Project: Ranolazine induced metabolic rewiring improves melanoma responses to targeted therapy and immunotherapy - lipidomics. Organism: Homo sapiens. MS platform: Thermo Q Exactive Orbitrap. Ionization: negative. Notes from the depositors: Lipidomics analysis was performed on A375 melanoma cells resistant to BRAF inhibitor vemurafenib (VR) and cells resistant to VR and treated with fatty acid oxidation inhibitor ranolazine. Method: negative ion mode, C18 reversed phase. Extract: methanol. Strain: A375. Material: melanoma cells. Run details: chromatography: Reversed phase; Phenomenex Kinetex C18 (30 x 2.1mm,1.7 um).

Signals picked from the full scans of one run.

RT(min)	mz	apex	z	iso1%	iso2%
3.55	887.726	1.5e5	-	-	-
3.55	712.487	1.2e5	-	-	-
3.55	954.718	1.2e5	1	87	-
3.55	747.724	1.0e5	-	-	-
3.55	1119.835	8.2e4	2	103	-
3.55	136.891	8.1e4	-	-	-
3.55	1132.338	7.8e4	2	134	-
3.56	725.495	1.6e5	-	-	-
3.56	639.557	1.1e5	-	-	-
3.56	1463.996	1.1e5	1	95	-
3.56	687.558	8.4e4	-	-	-
3.56	916.699	6.7e4	-	-	-
3.58	713.495	1.3e5	2	65	-
3.58	664.626	9.5e4	-	-	-
3.58	700.487	7.9e4	-	-	-
3.58	605.447	6.5e4	-	-	-
3.59	854.665	1.4e5	-	-	-
3.59	726.502	1.3e5	2	80	-
3.59	914.724	8.5e4	-	-	-
3.59	157.097	8.3e4	-	-	-
3.59	183.113	8.0e4	-	-	-
3.59	181.098	7.2e4	-	-	-
3.59	195.114	6.6e4	-	-	-
3.60	1120.844	1.2e5	1	111	-
3.60	156.000	9.7e4	-	-	-
3.60	1108.338	8.6e4	-	-	-
3.61	789.771	1.1e5	-	-	-
3.61	1122.353	1.0e5	-	-	-
3.61	158.890	9.5e4	-	-	-
3.61	156.227	9.2e4	-	-	-
3.61	159.002	8.4e4	-	-	-
3.61	156.111	8.0e4	-	-	-
3.61	1134.853	6.7e4	-	-	-
3.62	223.145	1.1e5	-	-	-
3.62	150.066	8.6e4	-	-	-
3.62	161.785	7.6e4	-	-	-
3.62	383.281	6.2e4	-	-	-
3.62	1470.042	1.3e5	1	72	-
3.62	163.087	6.3e4	-	-	-
3.63	137.071	1.3e5	-	-	-
3.63	159.118	1.1e5	-	-	-
3.63	211.109	8.2e4	-	-	-
3.63	139.087	6.1e4	-	-	-
3.64	153.102	1.4e5	-	-	-
3.64	728.518	1.2e5	2	71	-
3.64	578.597	8.4e4	-	-	-
3.64	159.230	8.1e4	-	-	-
3.64	479.484	7.7e4	-	-	-
3.64	151.087	5.7e4	-	-	-
3.64	197.129	5.1e4	-	-	-
3.64	167.090	4.7e4	-	-	-
3.65	856.682	1.0e5	-	-	-
3.66	890.723	6.7e4	-	-	-
3.66	228.124	6.3e4	-	-	-
3.66	591.609	1.5e5	1	50	-
3.66	168.102	7.5e4	-	-	-
3.66	831.818	6.2e4	-	-	-
3.67	737.632	1.1e5	-	-	-
3.67	763.647	8.3e4	-	-	-
3.67	1486.073	5.0e4	-	-	-
3.67	805.581	4.4e4	-	-	-
3.67	736.684	1.1e5	1	52	-
3.67	694.672	6.4e4	-	-	-
3.69	801.808	1.3e5	1	58	-
3.69	413.183	3.5e4	-	-	-
3.70	233.176	4.7e4	-	-	-
3.70	849.600	4.0e4	-	-	-
3.71	619.641	1.2e5	1	49	-
3.71	269.151	9.5e4	-	-	-
3.71	823.583	4.8e4	-	-	-
3.71	186.113	4.3e4	-	-	-
3.71	168.066	4.3e4	-	-	-
3.71	197.093	4.2e4	-	-	-
3.71	175.097	3.7e4	-	-	-
3.71	441.250	3.6e4	-	-	-
3.72	633.657	1.0e5	-	-	-
3.72	739.647	9.2e4	1	52	-
3.72	765.663	7.7e4	-	-	-
3.72	873.866	4.8e4	-	-	-
3.74	634.660	4.9e4	-	-	-
3.74	844.859	4.9e4	-	-	-
3.74	471.224	3.1e4	-	-	-
3.75	383.209	2.7e4	-	-	-
3.76	843.856	7.6e4	-	-	-
3.76	767.679	4.5e4	-	-	-
3.77	153.868	4.8e4	-	-	-
3.77	155.865	3.4e4	-	-	-
3.78	796.557	3.0e4	-	-	-
3.78	355.141	2.6e4	-	-	-
3.79	661.689	8.9e4	1	50	-
3.79	676.708	4.4e4	-	-	-
3.79	475.220	2.7e4	-	-	-
3.83	675.704	8.7e4	-	-	-
3.83	885.903	7.1e4	1	64	-
3.83	563.578	2.7e4	-	-	-
3.83	143.045	5.5e4	-	-	-
3.83	847.583	4.5e4	-	-	-
3.84	703.735	9.8e4	1	65	-
3.84	231.135	4.3e4	-	-	-
3.84	192.103	4.1e4	-	-	-
3.84	165.103	3.0e4	-	-	-
3.84	238.145	3.0e4	-	-	-
3.84	715.612	2.9e4	-	-	-
3.85	785.672	1.1e5	1	56	-
3.85	927.951	6.4e4	1	71	-
3.85	172.097	4.6e4	-	-	-
3.85	717.751	1.1e5	1	53	-
3.85	182.082	6.2e4	-	-	-
3.85	198.113	5.4e4	-	-	-
3.85	150.055	4.9e4	-	-	-
3.85	441.250	4.3e4	-	-	-
3.85	485.276	4.0e4	-	-	-
3.85	495.443	3.8e4	-	-	-
3.85	311.115	3.4e4	-	-	-
3.85	419.267	3.2e4	-	-	-
3.85	371.245	2.9e4	-	-	-
3.86	212.129	8.6e4	-	-	-
3.86	167.082	6.5e4	-	-	-
3.86	211.145	4.2e4	-	-	-
3.86	413.256	3.4e4	-	-	-
3.87	170.082	5.2e4	-	-	-
3.87	127.050	4.0e4	-	-	-
3.87	144.066	3.8e4	-	-	-
3.87	165.066	3.4e4	-	-	-
3.87	189.113	3.4e4	-	-	-
3.87	257.151	3.0e4	-	-	-
3.87	281.151	2.7e4	-	-	-
3.87	353.307	3.5e4	-	-	-
3.87	205.144	3.2e4	-	-	-
3.87	353.271	3.2e4	-	-	-
3.87	405.178	3.0e4	-	-	-
3.87	174.113	3.0e4	-	-	-
3.87	265.156	2.9e4	-	-	-
3.88	501.235	4.1e4	-	-	-
3.88	475.293	3.4e4	-	-	-
3.89	385.188	7.3e4	-	-	-
3.89	169.098	7.0e4	-	-	-
3.89	159.102	4.4e4	-	-	-
3.89	200.129	4.2e4	-	-	-
3.89	188.129	4.0e4	-	-	-
3.89	183.066	3.8e4	-	-	-
3.89	153.066	3.5e4	-	-	-
3.89	231.160	3.4e4	-	-	-
3.89	155.071	1.3e5	-	-	-
3.89	137.060	4.0e4	-	-	-
3.89	151.051	3.9e4	-	-	-
3.89	151.076	3.9e4	-	-	-
3.89	493.267	3.8e4	-	-	-
3.89	177.092	3.7e4	-	-	-
3.89	383.318	3.7e4	-	-	-
3.89	155.082	3.1e4	-	-	-
3.89	300.182	3.0e4	-	-	-
3.90	227.129	8.5e4	-	-	-
3.90	969.997	5.0e4	-	-	-
3.90	199.061	3.7e4	-	-	-
3.90	407.194	3.6e4	-	-	-
3.90	256.200	3.4e4	-	-	-
3.90	257.213	3.1e4	-	-	-
3.90	148.076	1.4e5	-	-	-
3.90	228.161	1.4e5	-	-	-
3.90	152.071	9.2e4	-	-	-
3.90	745.783	8.2e4	1	52	-
3.90	759.798	7.2e4	1	60	-
3.90	311.223	5.2e4	-	-	-
3.90	325.167	5.0e4	-	-	-
3.90	171.113	5.0e4	-	-	-
3.90	261.146	4.9e4	-	-	-
3.90	207.114	4.7e4	-	-	-
3.90	255.135	4.5e4	-	-	-
3.90	193.098	4.4e4	-	-	-
3.90	141.066	4.1e4	-	-	-
3.90	225.161	4.1e4	-	-	-
3.90	156.102	3.9e4	-	-	-
3.90	369.265	3.8e4	-	-	-
3.90	367.286	3.6e4	-	-	-
3.90	138.055	3.4e4	-	-	-
3.90	208.098	3.0e4	-	-	-
3.91	286.167	1.1e5	-	-	-
3.91	226.145	8.3e4	-	-	-
3.91	216.124	7.7e4	-	-	-
3.91	209.129	7.1e4	-	-	-
3.91	214.145	6.8e4	-	-	-
3.91	272.151	5.6e4	-	-	-
3.91	210.114	4.6e4	-	-	-
3.91	244.156	4.3e4	-	-	-
3.91	253.109	4.2e4	-	-	-
3.91	158.082	4.0e4	-	-	-
3.91	178.098	3.9e4	-	-	-
3.91	200.093	3.9e4	-	-	-
3.91	239.140	3.4e4	-	-	-
3.91	240.161	3.3e4	-	-	-
3.91	159.978	3.0e4	-	-	-
3.92	257.103	1.4e5	-	-	-
3.92	185.081	1.1e5	-	-	-
3.92	211.134	9.7e4	-	-	-
3.92	139.006	8.7e4	-	-	-
3.92	187.061	6.7e4	-	-	-
3.92	139.076	6.1e4	-	-	-
3.92	355.286	5.4e4	-	-	-
3.92	373.152	5.1e4	-	-	-
